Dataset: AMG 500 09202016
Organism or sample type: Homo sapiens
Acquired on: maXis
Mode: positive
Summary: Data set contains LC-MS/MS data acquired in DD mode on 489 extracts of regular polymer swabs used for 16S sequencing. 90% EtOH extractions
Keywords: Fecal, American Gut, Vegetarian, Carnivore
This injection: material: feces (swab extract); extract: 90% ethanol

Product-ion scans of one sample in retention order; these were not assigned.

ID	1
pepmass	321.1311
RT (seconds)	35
84.0810  1
90.0556  1
95.0504  1
120.0772  1
129.1293  1
132.8364  1
133.0841  1
133.1118  1
147.0324  1
161.0960  1
168.0055  1
173.1312  1
175.1093  1
179.1683  1
182.0556  1
183.0966  1
187.0847  1
189.0912  1
205.0938  1
207.1247  1
211.1075  1
247.0681  1
260.1329  1
262.1322  1
267.0966  1
275.1577  1
319.1358  14
321.1312  100
END

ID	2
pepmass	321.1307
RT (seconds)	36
85.0257  1
87.0990  1
122.0950  2
124.0795  1
128.0726  1
132.0981  1
134.0450  1
156.0923  1
162.0584  2
186.1139  1
188.1095  1
190.0183  1
191.0787  1
200.1037  1
205.1976  1
215.1325  1
220.1013  1
235.1435  2
237.0489  1
251.0767  1
256.1328  1
261.1267  1
287.1597  1
304.1660  1
319.0460  1
319.0909  1
319.1354  17
321.1306  100
END

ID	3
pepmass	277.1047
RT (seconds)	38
80.8814  3
86.0882  3
95.0840  2
110.0688  3
121.0394  3
129.0996  3
143.0190  2
143.0736  5
159.0923  3
167.0914  3
168.0626  2
173.0243  3
173.0796  4
175.0859  3
183.0782  3
198.9327  2
214.1144  4
216.1803  4
220.2099  4
230.0792  3
231.1376  4
232.1154  4
240.0623  7
253.1105  3
260.1472  4
275.1071  12
275.1932  2
277.1033  100
END

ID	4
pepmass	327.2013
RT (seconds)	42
86.0931  10
89.0583  100
97.0309  8
116.0720  8
119.0881  6
120.0825  17
121.0858  6
132.0982  11
133.0855  92
134.0903  9
145.0806  9
165.0685  6
166.0844  12
171.1129  6
177.1134  11
182.9761  6
195.1003  8
195.1214  14
196.1196  6
224.0388  6
225.1226  6
254.0190  6
266.1090  6
282.1326  8
292.1194  7
310.1241  25
311.1397  7
327.1968  18
END

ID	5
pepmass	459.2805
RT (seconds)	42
86.0946  8
87.0426  7
89.0585  95
90.0620  5
91.0740  3
120.0808  12
131.0802  3
132.1006  14
133.0848  100
134.0913  5
135.1009  5
150.0572  5
152.0528  11
166.0891  4
175.0960  10
177.1110  34
178.1134  6
199.0719  4
221.1380  17
239.1505  7
241.0848  5
274.0884  3
283.1786  4
327.2001  24
341.1799  4
456.2139  12
457.2091  12
459.2809  14
END

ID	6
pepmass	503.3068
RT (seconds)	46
86.0949  12
87.0448  6
89.0587  91
90.0630  3
123.1235  3
132.1007  13
133.0856  100
134.0918  9
135.0867  3
166.0891  3
175.0922  4
177.1107  52
178.1217  6
219.1371  3
221.1389  11
259.1036  3
268.0916  3
283.1812  4
327.1971  6
329.1360  3
355.2076  3
356.0278  3
371.2256  32
372.2331  13
500.2393  17
500.9715  3
501.2342  5
501.2657  4
END

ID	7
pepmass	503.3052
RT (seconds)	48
86.0961  13
87.0424  6
89.0584  100
90.0552  3
107.0707  4
131.0675  4
132.1006  18
133.0848  93
134.0879  6
146.0635  4
149.0619  3
152.0548  4
175.0938  4
177.1118  38
178.1166  5
203.0824  4
203.1945  3
221.1399  6
265.1644  5
327.1968  3
328.2053  3
353.2152  3
371.2258  19
415.2495  4
459.2886  4
500.2364  12
501.2369  6
503.3088  19
END

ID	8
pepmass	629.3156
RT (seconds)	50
86.0990  3
125.0603  3
144.1317  4
210.1236  3
237.9809  3
242.0964  7
246.0139  4
263.1065  3
269.8854  3
274.0354  4
276.0808  3
311.0440  4
313.1979  5
321.0167  3
337.2042  3
364.1259  3
424.9549  3
434.2109  3
448.1196  4
454.0707  3
475.9127  4
481.2667  4
525.2192  4
558.1993  4
569.3237  7
627.2869  7
627.3398  5
629.3137  100
END

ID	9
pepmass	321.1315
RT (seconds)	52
85.0992  9
86.0952  11
87.0421  8
95.0843  10
110.9944  9
114.0928  10
149.1196  9
160.0774  8
168.9346  7
174.1081  12
181.0395  8
188.1052  10
201.1230  8
203.0223  11
203.1272  8
205.0828  8
211.1071  12
212.0263  10
212.0892  9
230.1031  8
253.1857  8
258.0868  10
262.1410  12
302.1208  10
315.0178  8
319.1370  60
319.2181  7
321.1337  100
END

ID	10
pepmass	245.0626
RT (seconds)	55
95.0839  6
124.0858  7
129.0839  9
132.1083  7
142.0928  9
143.0618  4
165.0503  13
178.0754  7
187.1076  6
198.1362  8
199.1014  7
199.1463  5
201.0640  5
201.1229  3
213.0100  11
215.1904  9
226.1776  13
227.1579  6
239.0518  8
245.0640  100
END

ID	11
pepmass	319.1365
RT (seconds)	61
84.0463  14
120.0650  11
129.1048  11
145.0184  12
146.0791  11
155.0668  11
156.1245  14
163.0209  13
173.1352  14
176.9903  24
194.0368  13
200.1404  22
201.1330  18
201.9850  12
203.1249  15
210.0996  16
221.0336  20
222.0209  11
223.0298  11
224.9772  10
226.0228  11
229.1271  18
235.0909  11
261.1220  17
274.1354  13
296.9962  13
317.1160  11
319.1361  100
END

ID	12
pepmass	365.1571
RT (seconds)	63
129.0715  12
133.1052  13
165.0726  21
170.1037  12
175.1183  12
181.0898  13
184.9441  11
193.1225  16
195.0039  14
195.1204  16
196.9473  12
207.0573  25
224.0807  13
225.1309  11
255.1147  20
275.1028  12
281.1118  14
300.1277  13
303.1895  24
331.1948  20
336.0447  13
343.0515  15
357.2367  15
361.0787  13
363.1688  45
363.2169  18
363.3030  12
365.1569  100
END

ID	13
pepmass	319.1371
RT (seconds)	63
84.0434  15
102.9703  13
124.0371  11
132.1027  15
139.0893  11
150.0372  13
152.0697  12
158.0934  10
174.1159  11
174.9787  11
187.1080  11
192.9733  18
204.0612  11
215.1632  12
216.1203  10
225.0116  10
229.1059  19
230.1207  18
235.9883  12
251.0824  13
261.1276  15
269.0808  16
274.1337  10
285.8883  12
301.0958  10
302.0937  12
317.1025  11
319.1339  100
END

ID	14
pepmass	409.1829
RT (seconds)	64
146.9973  4
162.0001  4
169.1419  6
173.0252  5
181.0743  6
191.0238  6
194.0758  5
222.0974  4
237.1080  5
237.9855  8
239.1492  4
243.2711  5
270.0708  4
274.9597  5
277.1058  7
298.0453  5
307.1087  5
312.0554  4
329.0678  6
338.6931  5
339.2188  9
343.2300  5
357.2318  10
373.1665  4
390.1277  7
391.1447  6
407.1990  43
409.1830  100
END

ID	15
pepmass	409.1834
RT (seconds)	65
140.0721  9
152.0570  9
160.0726  9
165.0308  8
177.0181  10
181.0990  8
187.0740  12
194.0124  13
202.0939  9
209.0691  12
215.1181  8
225.0299  9
235.1141  10
237.1645  9
251.0892  9
252.0929  11
268.0188  8
274.0117  11
274.1217  9
339.2189  29
343.1270  10
344.2118  10
349.1847  12
349.2202  11
357.2298  31
389.1934  10
407.1959  57
409.1809  100
END

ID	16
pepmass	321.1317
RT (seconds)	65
83.0491  16
95.0836  10
100.0773  11
147.0387  14
158.9615  13
173.0725  10
174.0018  8
182.0047  9
187.1064  8
189.0922  11
194.0961  10
234.1596  9
241.1107  9
247.0994  16
251.0848  25
257.0308  8
261.1314  14
262.1282  10
271.0369  10
277.0972  9
279.0459  9
280.9968  8
283.0253  10
304.0886  10
319.0611  14
319.1339  100
319.2791  11
321.1295  69
END

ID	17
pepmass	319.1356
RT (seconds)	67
84.0810  17
86.0931  9
93.0439  9
112.1137  14
129.0722  11
132.9736  9
134.1043  11
136.0779  10
170.0578  13
170.0802  10
183.1204  9
185.0926  9
186.0854  9
187.1035  12
221.9172  10
250.0461  12
261.1267  17
270.8317  12
271.9053  11
272.1133  10
284.1038  9
292.9126  9
297.1223  11
300.1387  11
301.1076  9
317.1857  11
317.2845  9
319.1382  100
END

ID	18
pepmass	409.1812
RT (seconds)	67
141.1024  10
167.0829  10
182.0556  9
184.0149  10
193.0858  8
202.7959  10
211.1018  9
241.1317  13
245.1915  8
251.0706  8
261.0311  10
278.1439  10
301.1687  8
304.1150  8
313.1858  12
325.9147  9
331.1794  8
331.4004  9
336.1805  8
337.2072  10
338.2061  13
338.2368  12
339.2223  15
349.1919  16
359.2380  8
407.1975  96
407.3425  9
409.1834  100
END

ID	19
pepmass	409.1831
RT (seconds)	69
119.0000  10
119.9020  11
129.1040  21
169.1027  10
172.9484  12
177.0979  10
187.0257  11
191.9680  10
200.0004  14
203.1821  12
211.1309  10
215.0302  12
225.1602  10
251.0815  10
270.9733  10
274.9225  13
278.0169  10
295.0609  11
339.1839  10
339.2200  18
357.2267  22
362.1058  14
368.0587  14
379.1245  12
380.1406  10
391.1799  10
407.1946  79
409.1837  100
END

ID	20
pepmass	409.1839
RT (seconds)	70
77.0748  11
117.0570  8
160.0853  7
161.1114  6
164.1087  8
181.0736  6
184.0294  9
190.0388  11
190.1861  7
202.1182  7
205.0958  7
239.1709  8
248.0536  7
263.9875  7
272.0223  8
286.1427  8
291.1560  8
308.0549  9
331.1945  11
335.0677  8
335.1824  8
339.2177  35
345.1529  7
351.1689  11
357.1450  8
357.2294  17
407.1992  91
409.1822  100
END

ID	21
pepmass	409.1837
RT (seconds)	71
88.0203  10
100.0713  10
118.9976  10
120.0805  10
136.0738  9
142.0741  9
150.0571  9
158.0194  10
182.9593  9
186.9356  9
190.9525  10
193.0473  9
197.1243  14
212.1328  10
215.9707  9
217.1020  9
219.0497  12
231.0556  9
270.9039  11
291.1689  11
337.1995  9
339.2177  43
357.2343  14
360.1324  10
363.2481  10
407.1103  9
407.2022  63
409.1832  100
END

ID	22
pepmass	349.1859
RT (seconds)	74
84.0492  4
88.0397  4
110.9616  4
117.0677  4
126.0595  5
136.0612  4
147.1154  4
155.0980  6
157.1003  6
163.0293  4
166.1050  4
179.0830  6
189.0878  5
218.9941  5
224.0520  4
225.1262  5
245.0286  4
256.8954  5
267.1690  9
285.1795  11
303.1888  11
314.1978  5
327.1612  5
331.1861  9
347.1145  5
347.1397  5
347.1766  5
349.1841  100
END

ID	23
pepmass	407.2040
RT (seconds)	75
84.0438  8
84.0816  18
112.0873  9
153.0338  15
157.0296  8
169.0997  8
175.0960  9
187.0833  8
202.0463  11
204.0548  8
225.1247  9
226.1115  9
227.9597  9
236.0265  9
256.9579  9
259.1127  12
278.0625  9
285.1857  14
321.2189  13
332.1926  10
337.2166  14
339.2122  29
340.2277  12
340.3398  8
390.1913  9
394.1860  9
405.2568  8
407.2005  100
END

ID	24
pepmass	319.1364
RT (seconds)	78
86.0961  11
102.0547  8
116.0209  9
125.0203  9
131.0844  18
132.0592  8
132.1025  14
134.0430  8
136.0704  14
141.0683  9
148.0125  11
174.9808  11
186.0623  9
187.0728  9
196.0633  10
209.9975  8
215.0258  9
249.0562  8
251.1288  8
255.1514  11
261.1303  12
276.1392  12
280.0110  8
282.1274  9
284.1337  8
285.8983  9
297.1094  9
319.1371  100
END

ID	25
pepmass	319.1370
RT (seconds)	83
81.0715  10
86.0986  23
132.1006  19
137.0613  9
142.0500  16
144.0661  12
157.1330  11
159.0774  20
160.0369  10
161.0701  9
168.0694  13
176.0678  10
177.0787  9
197.0038  10
205.0991  16
214.9999  10
227.0820  12
230.9944  11
246.0986  9
247.1313  11
249.0816  13
261.1354  13
272.0837  12
276.1024  11
292.9677  9
302.1379  13
304.1705  12
319.1353  100
END

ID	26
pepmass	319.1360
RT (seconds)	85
85.0200  11
86.0942  9
87.0558  11
107.0295  11
113.0265  13
113.0674  10
116.0691  9
132.0776  10
132.1056  45
132.9565  9
146.0596  16
158.0923  10
159.0751  30
160.0772  12
188.0733  13
197.0531  12
227.0011  10
236.1198  10
241.1761  12
243.1313  14
245.0560  10
245.0908  10
271.0856  10
273.0017  11
273.1158  13
296.6938  13
302.1519  10
319.1352  100
END

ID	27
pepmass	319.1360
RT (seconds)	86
84.0414  19
95.0777  8
102.0570  8
107.0479  8
119.0159  12
129.1013  11
144.0781  12
159.0750  18
169.9634  8
180.1160  8
187.0764  9
187.9716  9
188.0782  9
203.1024  8
213.9845  8
215.1009  9
219.1308  9
227.0110  8
230.9963  8
231.0741  9
231.1612  8
252.0615  10
259.1266  11
260.9978  9
262.1138  10
285.1478  8
317.0507  9
319.1382  100
END

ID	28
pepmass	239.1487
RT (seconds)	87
84.0422  10
89.0589  100
133.0866  67
134.0590  10
136.0760  15
137.1297  5
146.0630  10
151.1080  15
155.0517  10
175.1258  10
177.1093  29
178.1076  10
195.0054  8
195.1215  11
197.0711  15
197.1350  9
201.0580  11
202.1214  10
219.0260  8
221.1900  6
222.0733  10
222.1507  11
231.8880  15
233.0461  8
END

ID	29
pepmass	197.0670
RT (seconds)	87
85.9426  14
90.0602  10
124.0462  8
137.9574  11
140.0458  77
146.0308  5
151.0902  12
158.0571  18
167.9291  10
175.1116  20
182.0428  8
183.0586  15
197.0700  100
END

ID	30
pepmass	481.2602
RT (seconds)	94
124.9707  9
136.0840  12
164.9780  8
187.1067  11
191.0220  8
199.0147  8
200.1422  8
208.0488  10
208.0755  8
218.0454  15
259.1284  13
263.0576  11
267.1512  9
271.1106  9
272.0464  9
298.1371  13
306.9521  8
310.9740  9
330.8578  8
341.2357  8
365.1350  12
374.2019  12
407.1371  8
428.9250  9
438.2246  9
439.9568  11
479.2879  9
481.2585  100
END

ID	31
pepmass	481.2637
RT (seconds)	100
98.0607  7
143.9850  8
166.9771  9
199.0802  8
201.0645  8
214.2135  10
225.9800  7
239.0218  12
242.9776  6
249.1342  9
258.0082  7
260.9325  8
266.9940  9
283.9510  8
293.2548  8
298.8878  10
305.1170  7
306.9485  9
325.2403  12
340.9371  8
423.1481  8
434.2248  8
436.1873  9
437.1530  10
450.8271  9
457.1079  9
479.1720  18
481.2620  100
END

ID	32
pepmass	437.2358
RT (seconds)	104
93.0651  2
108.0455  3
130.0845  2
150.0576  2
166.9800  2
190.9633  5
205.0364  2
207.0578  2
213.0450  2
276.1231  3
291.1449  2
307.0527  4
309.1216  2
331.1335  4
335.0290  2
339.2185  2
346.1170  2
351.1633  3
351.9946  2
361.2721  2
362.9685  3
363.1880  3
377.2302  2
394.2858  2
413.2560  2
417.1199  2
430.8491  2
437.2372  100
END

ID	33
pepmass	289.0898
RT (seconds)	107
84.0788  11
85.0963  15
87.9045  8
114.1247  13
121.0844  15
122.0888  11
128.1010  10
140.1048  10
152.0706  8
158.9879  9
163.0723  17
174.9875  9
175.1196  11
176.0698  16
177.1030  15
184.1091  9
199.1211  17
202.9848  9
205.1249  11
240.1301  10
255.1647  14
260.0939  8
260.1315  11
271.2373  9
272.0946  15
275.0963  17
287.1361  10
289.0902  100
END

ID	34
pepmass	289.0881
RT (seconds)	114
84.0792  5
85.0657  3
86.0979  4
89.0570  3
105.0337  3
123.1196  4
139.0070  4
155.0473  3
157.0732  3
162.0931  3
168.0848  4
169.0157  3
170.0394  4
180.9963  3
204.9426  3
228.0978  3
230.1062  3
232.0829  3
236.0173  4
242.1580  3
244.0349  3
261.0860  3
266.0184  6
271.1013  5
275.1171  3
287.1245  7
287.1952  3
289.0875  100
END

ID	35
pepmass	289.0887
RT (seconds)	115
79.0537  5
85.0273  5
102.9654  5
103.0555  5
107.9660  6
120.0760  6
127.9949  3
142.9421  3
146.0596  5
171.0903  4
171.1117  4
193.9938  3
200.9966  7
227.1931  6
228.0671  5
238.0882  4
240.9911  5
252.0930  6
253.1802  5
264.9824  5
271.0797  3
279.9463  5
287.0981  7
289.0882  100
END

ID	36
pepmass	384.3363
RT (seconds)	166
80.0741  16
87.0639  7
89.0821  100
90.0855  5
102.0934  18
107.0981  4
111.1008  4
117.1246  2
120.1115  3
124.1135  18
131.1037  7
133.1199  80
134.1255  2
135.1209  2
142.1260  3
146.1312  13
155.1398  9
164.1487  4
168.1487  5
175.1423  3
177.1578  21
178.1664  2
221.1929  4
260.1943  8
283.2469  3
301.2551  2
381.7970  2
382.2902  3
END

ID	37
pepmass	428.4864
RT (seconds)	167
80.0959  18
87.0889  10
89.1055  100
90.1095  4
102.1202  25
107.1253  5
111.1306  4
117.1515  2
124.1453  23
131.1384  6
133.1549  83
134.1594  4
142.1666  2
144.1521  4
146.1697  10
155.1801  18
164.1889  4
166.1772  3
168.1960  3
175.1867  2
177.2049  33
178.2099  3
188.2004  2
199.2295  3
221.2541  7
283.3214  2
425.9488  3
426.4454  2
END

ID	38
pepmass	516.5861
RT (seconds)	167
80.0959  12
87.0883  13
89.1055  100
90.1105  3
102.1206  18
107.1252  5
111.1314  4
117.1509  3
124.1449  16
131.1386  5
133.1554  90
134.1590  3
144.1522  4
146.1700  9
155.1799  22
164.1903  5
166.1772  5
168.1957  4
175.1908  2
177.2045  35
178.2103  3
188.2040  2
199.2291  6
221.2548  6
239.2732  2
265.3032  2
513.5461  5
514.0472  4
END

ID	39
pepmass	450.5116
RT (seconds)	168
80.0953  18
87.0883  9
89.1057  100
90.1077  4
102.1208  26
107.1246  7
111.1299  6
117.1520  2
120.1396  2
124.1454  18
131.1394  4
133.1551  98
134.1612  4
142.1659  3
144.1526  4
146.1696  12
155.1797  15
164.1863  4
166.1759  2
168.1953  3
175.1907  3
177.2041  37
178.2099  4
199.2291  5
221.2539  6
447.4754  2
447.9722  2
448.4883  2
END

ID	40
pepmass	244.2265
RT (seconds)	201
84.0786  4
86.0598  10
87.0599  5
93.0718  5
100.0764  7
115.0633  3
129.0713  4
136.0840  4
156.1399  5
175.0996  2
176.0910  4
180.1731  3
183.1511  5
187.0833  2
189.1230  15
190.1223  3
195.0172  5
198.1902  3
202.2119  6
203.0185  3
207.1407  11
207.9711  5
213.0411  5
226.2166  94
227.1453  2
227.2207  7
239.1140  3
244.2279  100
END

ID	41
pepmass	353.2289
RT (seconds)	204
89.0551  4
100.0732  2
116.0719  2
120.0784  3
133.0872  4
139.0848  2
144.0799  4
145.1035  2
167.9906  2
170.0152  2
189.1637  2
198.0566  2
225.1214  3
230.1667  3
277.2133  4
279.0542  3
290.2103  2
292.1570  3
304.2669  3
306.2191  3
322.2220  3
335.2191  11
336.2131  2
351.1601  5
351.2137  23
351.2833  5
351.6536  2
353.2282  100
END

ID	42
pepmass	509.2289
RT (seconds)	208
80.0539  4
89.0584  14
124.0786  4
133.0854  16
161.0596  5
177.1101  7
188.1072  3
197.1035  3
211.0922  3
212.0696  4
216.1239  4
226.0823  4
229.1322  6
243.1483  6
269.1280  4
271.1425  5
273.1270  5
275.1380  10
289.1551  5
299.1373  15
349.1520  4
421.1848  5
435.1905  3
436.1998  4
491.2195  5
507.2199  4
507.2828  4
509.2282  100
END

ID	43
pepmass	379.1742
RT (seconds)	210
79.0526  11
93.0713  13
98.9746  9
99.0827  11
107.0838  12
121.1019  71
159.1178  11
160.1209  16
177.1245  16
180.1719  10
184.0637  9
199.1492  18
208.1862  11
215.1424  12
227.2089  12
237.1495  34
241.1384  14
244.9624  10
259.1337  18
260.1324  12
319.1494  67
321.1587  14
334.2237  9
340.2034  13
361.2831  18
363.1580  16
377.2036  18
379.1729  100
END

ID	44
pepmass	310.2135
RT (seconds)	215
85.0649  35
98.9835  30
99.0420  29
115.0543  31
133.0582  30
135.1194  51
137.0593  30
141.0952  41
145.0940  31
156.1012  37
157.0981  36
161.0714  100
171.0758  30
175.1372  33
187.1453  42
191.1100  34
208.1219  31
209.0982  40
227.0425  30
243.2118  46
249.1068  52
249.1464  35
249.1882  36
265.1996  31
267.1312  42
274.9306  32
283.6932  32
290.2087  49
END

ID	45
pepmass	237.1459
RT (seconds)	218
107.0817  15
109.0634  8
148.0739  6
148.9719  8
149.1325  5
158.0929  8
163.1147  7
178.0985  3
205.7904  13
209.0368  5
216.8795  6
221.0484  5
237.1436  100
END

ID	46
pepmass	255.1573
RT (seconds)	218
79.0537  13
86.0948  9
107.0839  12
113.0949  11
116.0646  10
119.0844  14
137.0988  12
159.1158  14
175.0307  5
177.1673  15
182.0415  9
190.0767  19
194.0855  8
203.0391  16
224.0929  12
236.1696  5
237.1775  12
247.1701  14
255.1562  100
END

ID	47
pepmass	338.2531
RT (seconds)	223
80.0596  3
85.0652  4
139.0214  3
145.0991  3
161.0955  4
171.1379  100
172.1417  15
177.1157  4
187.0335  3
194.0905  3
196.1500  3
198.1559  3
202.1147  3
206.0791  4
208.0859  3
209.0776  3
223.1225  3
228.0842  3
228.7755  3
230.1333  3
265.1339  4
293.2141  3
294.2410  4
299.1451  3
305.1251  3
319.2301  4
321.2354  6
336.2227  28
END

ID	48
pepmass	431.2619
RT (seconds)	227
83.0477  1
87.0426  1
89.0583  1
123.1155  1
129.0513  1
131.0843  1
133.0643  16
137.0468  6
139.1090  1
151.0757  1
171.1421  1
199.1463  1
279.1232  1
283.1778  1
286.1898  1
287.1458  1
297.1356  2
355.2611  1
387.2335  1
401.2563  2
401.7598  1
410.2578  2
412.2695  1
413.3046  2
415.2687  2
419.2647  1
429.2860  13
431.2621  100
END

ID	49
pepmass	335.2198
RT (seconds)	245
86.0963  1
89.0607  1
107.0678  1
111.1171  1
115.0531  1
117.0679  1
119.0803  2
120.8881  2
128.0598  1
128.1083  1
131.9764  1
137.0440  2
147.1149  1
169.1120  1
187.1484  2
223.0792  1
224.1437  1
235.1208  1
242.2484  2
249.1424  1
270.1609  1
280.2340  1
306.2425  1
310.8866  1
311.6742  1
320.1444  1
333.2870  3
335.2200  100
END

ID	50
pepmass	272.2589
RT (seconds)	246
80.0552  4
85.1028  6
86.0579  11
95.0835  5
98.9742  3
100.0565  5
102.0901  3
109.1019  3
131.0857  7
136.0840  3
152.1417  3
153.1322  4
165.1601  3
171.9247  3
173.1358  4
177.1261  4
183.0478  4
187.1451  4
212.2009  10
228.9299  3
246.2221  4
247.1428  3
254.1715  5
254.2485  100
255.2521  23
257.0741  3
266.9026  3
272.2592  89
END

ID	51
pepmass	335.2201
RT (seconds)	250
93.0705  2
121.1030  3
136.1162  2
137.1384  2
143.0883  3
149.1300  5
151.1037  2
163.1423  3
165.0239  2
193.0549  3
195.0999  5
197.0940  2
205.0402  2
209.1119  4
210.1379  2
216.0263  3
228.0967  2
231.1743  2
233.1474  2
235.1646  4
269.1082  3
294.2515  2
297.1357  2
310.2466  3
317.2432  7
318.2570  5
333.2014  5
335.2179  100
END
